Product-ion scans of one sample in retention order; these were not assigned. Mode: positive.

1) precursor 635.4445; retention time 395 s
M/Z  abundance
635.4451  100
633.3414  20
620.4156  18
243.1145  18
633.4559  14
309.1533  10
123.0044  8
313.1487  8
235.1057  7
605.4003  7
578.3630  7
137.0242  6
632.3512  6
193.0533  6
329.1461  6
293.1476  6
195.0753  5
133.0512  5
255.1014  5
181.0545  5
621.4098  5
237.0876  5
295.1339  5
361.2587  5
221.0869  4
311.2763  4
165.0196  4
223.0722  4
333.1877  4
379.1628  4
207.0695  4
217.0847  4
565.3564  4
349.1620  4
137.0606  4
165.0529  4

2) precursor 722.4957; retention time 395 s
M/Z  abundance
685.4379  100
551.3263  48
607.3894  44
495.2613  41
663.4561  24
686.4404  21
552.3309  17
608.3942  16
496.2644  13
664.4579  12
439.1961  9
609.3976  4
553.3354  4
665.4600  2
440.2027  2

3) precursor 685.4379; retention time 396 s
M/Z  abundance
685.4380  100

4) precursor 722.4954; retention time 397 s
M/Z  abundance
685.4377  100
551.3267  58
607.3911  53
495.2616  47
663.4550  31
686.4413  22
552.3291  21
608.3943  20
664.4581  16
496.2647  15
439.1960  8
609.3979  4
553.3336  4
665.4610  3
497.2687  3
440.1985  2

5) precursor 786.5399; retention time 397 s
M/Z  abundance
122.0590  100
124.0499  54
551.3246  24
607.3914  21
495.2613  18
663.4561  17
123.0613  10
552.3310  9
608.3955  9
664.4604  8
496.2633  6
125.0528  4
609.3984  2
439.1961  2

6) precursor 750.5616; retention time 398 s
M/Z  abundance
88.0679  100
551.3265  36
607.3926  24
495.2652  23
552.3301  19
663.4569  18
496.2643  11
664.4563  11
86.0529  8
89.0725  7
439.1971  7
608.4000  6
90.0482  6
89.0597  3
83.0162  3
94.0217  3
609.3981  2
440.1951  2

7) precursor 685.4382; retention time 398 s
M/Z  abundance
685.4380  100

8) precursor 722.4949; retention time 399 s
M/Z  abundance
685.4385  100
551.3268  53
495.2620  44
607.3923  41
663.4562  24
686.4402  22
552.3302  18
608.3955  16
496.2655  15
664.4592  10
439.1973  9
609.3985  3
553.3326  3
440.2012  3
497.2690  3
665.4632  2

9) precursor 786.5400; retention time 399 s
M/Z  abundance
122.0590  100
124.0498  49
551.3270  22
607.3912  18
495.2620  18
663.4578  12
123.0625  7
552.3318  7
608.3921  7
664.4606  6
496.2648  4
439.1951  3

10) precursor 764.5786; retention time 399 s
M/Z  abundance
102.0866  100
607.3922  16
551.3298  15
495.2633  13
103.0908  10
663.4583  9
608.3915  5
496.2738  5
685.4405  4
664.4614  4
725.3848  3
100.0682  3
552.3336  3
100.0333  3
108.0415  2

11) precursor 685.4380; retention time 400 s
M/Z  abundance
685.4381  100

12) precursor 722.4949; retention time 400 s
M/Z  abundance
685.4383  100
551.3264  57
607.3912  50
495.2618  49
663.4559  30
686.4413  20
552.3304  19
608.3942  19
496.2647  15
664.4583  14
439.1962  9
609.3979  4
665.4617  3
553.3336  3
497.2693  3
440.2004  2

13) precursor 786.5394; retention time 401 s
M/Z  abundance
122.0590  100
124.0498  59
551.3269  26
607.3920  23
495.2615  19
663.4562  16
123.0621  11
608.3957  10
552.3287  9
664.4587  6
496.2640  5
125.0534  4
439.1970  3
609.3949  2

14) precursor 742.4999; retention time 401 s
M/Z  abundance
551.3276  100
495.2613  76
80.0035  72
607.3921  68
663.4551  48
608.3945  34
552.3300  31
496.2653  23
664.4597  19
439.1951  14
83.0158  13
685.4349  10
609.3977  7
497.2794  7
553.3342  7
686.4371  6
81.0089  5
665.4641  5
383.1401  4
498.2692  4
440.1975  3
84.0349  3
554.3452  3
323.1295  2

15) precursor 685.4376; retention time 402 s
M/Z  abundance
685.4373  100

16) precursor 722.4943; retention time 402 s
M/Z  abundance
685.4371  100
551.3254  53
495.2606  49
607.3904  41
663.4548  26
686.4403  21
552.3289  18
608.3933  16
496.2655  14
664.4592  11
439.1956  10
609.3958  4
553.3321  3
665.4631  3
440.1985  3
497.2677  2

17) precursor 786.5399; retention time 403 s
M/Z  abundance
122.0588  100
124.0496  39
551.3260  18
607.3918  15
495.2621  12
123.0616  11
663.4540  10
608.3945  8
552.3278  6
496.2643  5
664.4584  4
125.0512  4

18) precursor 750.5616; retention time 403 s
M/Z  abundance
88.0679  100
551.3255  35
495.2607  15
663.4519  15
607.3860  13
552.3251  11
86.0517  11
496.2640  10
608.3922  6
664.4587  5
90.0479  5
255.0990  5
197.0521  5
553.3320  5
309.1520  4
665.4635  3
223.0722  3
747.3963  3
211.0683  3
341.1382  3
449.2606  3
305.1260  3
399.1832  3
89.0722  3
181.0499  3
209.0547  3
382.1842  3
404.1996  2
489.3174  2
113.1157  2
311.1342  2
519.2743  2
299.1304  2
603.3439  2

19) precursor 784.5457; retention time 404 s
M/Z  abundance
122.0587  100
124.0496  29
607.3882  14
551.3276  12
123.0609  12
495.2600  11
663.4521  7
552.3272  5
664.4575  4
608.3946  4
118.0841  4
496.2615  4
125.0503  2

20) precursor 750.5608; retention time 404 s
M/Z  abundance
88.0678  100
495.2630  19
607.3882  14
608.3897  14
551.3251  13
663.4484  9
89.0719  8
86.0530  7
123.0014  7
664.4598  7
267.1004  5
329.1413  5
496.2678  5
209.0538  5
293.1559  5
395.1594  5
552.3328  5
237.0857  5
177.0623  4
179.0376  4
311.1284  4
391.1892  4
451.1848  4
221.0967  4
279.1013  3
389.1738  3
195.0714  3
251.1093  3
381.1880  3
420.3093  3
167.0605  3
305.1955  3
407.1874  3
747.3907  3
197.0493  3
664.3373  3

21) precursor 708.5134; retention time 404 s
M/Z  abundance
607.3901  100
551.3284  91
495.2630  86
663.4538  64
687.4772  46
608.3965  45
496.2654  38
552.3279  29
439.1963  26
181.0562  22
705.3776  21
688.4790  20
664.4601  17
237.0870  15
195.0708  13
209.0525  12
211.0669  12
391.2363  11
329.1385  11
706.3677  10
193.0564  10
255.1018  10
307.1340  9
295.1351  9
305.1235  8
415.1828  8
670.4718  8
413.2106  8
497.2809  8
183.0343  8
708.5131  7
223.0783  7
609.3893  7
440.1919  7
271.0908  6
267.1008  6

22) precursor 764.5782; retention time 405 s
M/Z  abundance
102.0861  100
607.3904  26
495.2610  18
663.4565  14
551.3204  11
103.0900  10
100.0698  8
552.3323  7
100.0334  6
496.2705  6
381.1713  5
608.3900  5
761.6024  5
323.1324  5
439.1964  5
211.0712  4
165.0200  4
197.0871  4
553.3351  3
443.2192  3
387.1913  3
620.4153  3
153.0203  3
193.0603  3
235.1125  3
664.4522  3
335.1607  3
365.1714  3
293.1254  3
343.1694  3
83.0378  3
109.0610  3
161.0584  3
399.1922  3
325.1489  3
329.1439  3

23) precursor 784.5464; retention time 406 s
M/Z  abundance
122.0591  100
124.0501  32
495.2616  12
551.3232  12
607.3882  9
663.4573  7
123.0615  7
608.3953  6
552.3259  5
118.0844  4
496.2617  3
123.0042  3
439.1958  3
664.4561  3
255.0989  2

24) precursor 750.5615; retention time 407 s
M/Z  abundance
88.0678  100
607.3900  16
86.0509  13
551.3240  12
123.0052  11
495.2608  11
663.4537  10
237.0849  10
211.0692  9
608.3912  8
251.1039  8
295.1342  7
90.0482  7
239.1042  7
209.0537  6
181.0562  6
339.1243  6
221.0907  5
496.2697  5
552.3281  5
419.2290  5
123.0769  5
283.1308  5
664.4601  5
165.0224  4
750.5610  4
121.0621  4
255.0968  4
311.1234  4
225.0589  4
305.1593  4
275.1008  4
415.1826  4
445.1952  4
137.0236  4
665.4625  4

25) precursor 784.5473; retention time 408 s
M/Z  abundance
122.0587  100
124.0494  24
607.3900  10
123.0622  8
551.3257  7
495.2612  7
118.0842  6
663.4611  5
608.3933  5
664.4582  4
552.3228  3
125.0522  3
387.1829  2
181.0543  2

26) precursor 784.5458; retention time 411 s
M/Z  abundance
122.0590  100
124.0502  29
123.0612  12
495.2627  11
607.3936  10
551.3285  9
663.4612  7
118.0846  6
608.3895  5
125.0508  5
237.0887  4
664.4657  3
552.3249  3
125.0344  2
781.4337  2
781.6556  2
197.0507  2
295.1327  2
367.1591  2
123.0066  2
181.0540  2

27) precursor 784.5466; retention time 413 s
M/Z  abundance
122.0587  100
124.0491  18
551.3290  11
123.0619  11
607.3903  10
495.2592  8
663.4548  6
237.0871  4
608.3886  4
496.2682  4
123.0028  3
197.0533  3
781.6368  3
118.0843  3
781.4386  3
181.0539  3
255.0974  3
253.0835  3
664.4542  3
267.1021  2

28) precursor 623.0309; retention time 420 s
M/Z  abundance
623.0298  100
540.0023  84
477.9815  34
558.0140  29
393.9582  22
455.9823  22
413.9650  18
475.9910  17
415.9603  14
331.9402  13
123.0040  12
541.0035  11
621.4155  11
269.9174  10
289.9269  9
478.9743  9
353.9442  8
351.9467  8
295.1367  7
197.0534  7
457.9723  6
193.0606  6
323.1373  6
165.0227  6
191.0746  6
209.0542  6
279.1399  5
620.4465  5
137.0230  5
373.9446  5
335.1713  5
496.0031  5
181.0597  4
411.9729  4
290.9281  4
343.1538  4

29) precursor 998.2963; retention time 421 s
M/Z  abundance
355.0575  100
371.0907  57
359.0162  50
429.0812  49
299.0436  45
356.0587  40
357.0546  24
430.0837  23
372.0905  22
223.0384  21
284.9897  19
445.1112  18
360.0193  15
225.0198  13
431.0780  11
361.0162  11
373.0787  11
297.0678  10
300.0484  8
167.0255  8
415.0340  8
358.0557  7
281.0315  6
447.1036  6
503.0926  6
224.0420  6
313.1038  5
344.9621  4
285.9909  4
446.1126  4
239.0755  4
504.0996  4
298.0687  4
303.0043  4
375.0773  3
226.0197  3

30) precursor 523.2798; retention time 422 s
M/Z  abundance
142.9050  100
523.2783  28
237.0833  23
123.0051  19
335.1671  14
521.3126  13
521.2620  11
291.1391  11
520.2585  10
277.1222  9
293.1195  9
323.1326  9
181.0572  9
211.0771  9
137.0216  8
165.0263  8
249.0865  8
465.2373  8
161.1041  8
451.2279  8
251.1048  8
160.9162  8
279.0639  7
147.0121  7
279.1024  7
195.0716  7
153.0195  7
144.0114  6
237.0523  6
205.0568  6
281.0778  6
166.0677  6
179.0409  6
365.1775  6
235.1070  6
353.1747  6

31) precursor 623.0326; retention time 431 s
M/Z  abundance
540.0025  100
623.0319  78
477.9835  33
558.0147  33
475.9863  21
413.9669  20
393.9583  17
455.9805  17
621.4152  12
123.0024  9
331.9390  8
541.0060  8
415.9642  8
323.1310  7
237.0875  7
287.9329  6
621.3156  6
559.0145  6
476.9885  6
269.9254  5
351.9493  5
329.9521  5
311.9317  5
353.9431  5
289.9233  4
251.1032  4
309.1548  4
221.0930  4
197.0515  4
352.9438  4
167.9754  3
290.9071  3
292.9049  3
457.9715  3
238.0920  3
325.1500  3

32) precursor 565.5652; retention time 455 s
M/Z  abundance
310.2951  100
282.2617  95
311.2990  24
327.3235  18
283.2672  18
309.3109  17
281.2766  15
299.2890  13
565.5664  12
323.1328  5
563.3359  5
563.3770  5
123.0023  4
223.0734  4
285.1108  4
209.0520  4
295.1376  4
328.3275  4
207.0734  3
279.1447  3
121.0239  3
193.0559  3
235.0721  3
237.0914  3
137.0224  3
267.1021  3
367.1579  3
325.1410  3
321.1125  3
294.1266  3
351.1659  2
179.0772  2
358.2323  2
179.0377  2
251.0973  2
321.1599  2

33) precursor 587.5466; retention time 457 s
M/Z  abundance
587.5471  100
123.0054  5
237.0903  4
209.0558  3
197.0490  3
339.1287  3
223.0701  2
585.4341  2
329.1403  2
155.0351  2
251.0708  2
581.9126  2
157.0552  2
238.0908  2
116.0689  2
137.0244  2
235.1077  2
279.0982  2
295.1367  2
283.1020  1
277.1598  1
335.1276  1
313.1437  1
249.0871  1
255.1021  1
381.2101  1
585.3197  1
107.0463  1
173.0465  1
177.0639  1
181.0525  1
193.0557  1
585.2755  1
527.4037  1
403.2677  1
585.4867  1

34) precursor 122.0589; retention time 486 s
M/Z  abundance
122.0585  100
107.0338  16
105.0061  11
95.0049  10
106.0261  8
120.0456  8
81.0243  6
79.0055  5

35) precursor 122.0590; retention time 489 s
M/Z  abundance
122.0589  100
106.0253  23
107.0302  21
79.0078  15
120.0429  12
92.0079  6
105.0034  5

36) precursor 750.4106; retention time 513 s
M/Z  abundance
709.3830  100
711.3826  50
710.3865  45
712.3847  19
750.4149  6
713.3870  3

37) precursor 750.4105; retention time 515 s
M/Z  abundance
709.3821  100
711.3827  50
710.3867  44
712.3845  16
750.4106  6
693.3523  3
713.3858  3
88.0683  2

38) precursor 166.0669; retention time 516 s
M/Z  abundance
124.0496  100
83.0135  14
125.0543  14
120.0424  7
152.0270  6
148.0518  5

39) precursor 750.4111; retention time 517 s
M/Z  abundance
709.3831  100
711.3824  50
710.3851  42
712.3846  17
750.4142  6
88.0678  5
713.3892  3
693.3522  3

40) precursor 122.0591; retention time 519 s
M/Z  abundance
122.0588  100
106.0256  21
107.0324  16
79.0072  7
105.0032  7
120.0419  5
95.0064  5
81.0241  4
76.9907  4
83.0166  3

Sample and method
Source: Pseudo-nitzschia multistriata
Mass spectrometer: impact HD
Extract: methanol; C18 solid phase extraction
Material: culture supernatant (exometabolome)
Data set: Pseudo-nitzschia multistriata
MassIVE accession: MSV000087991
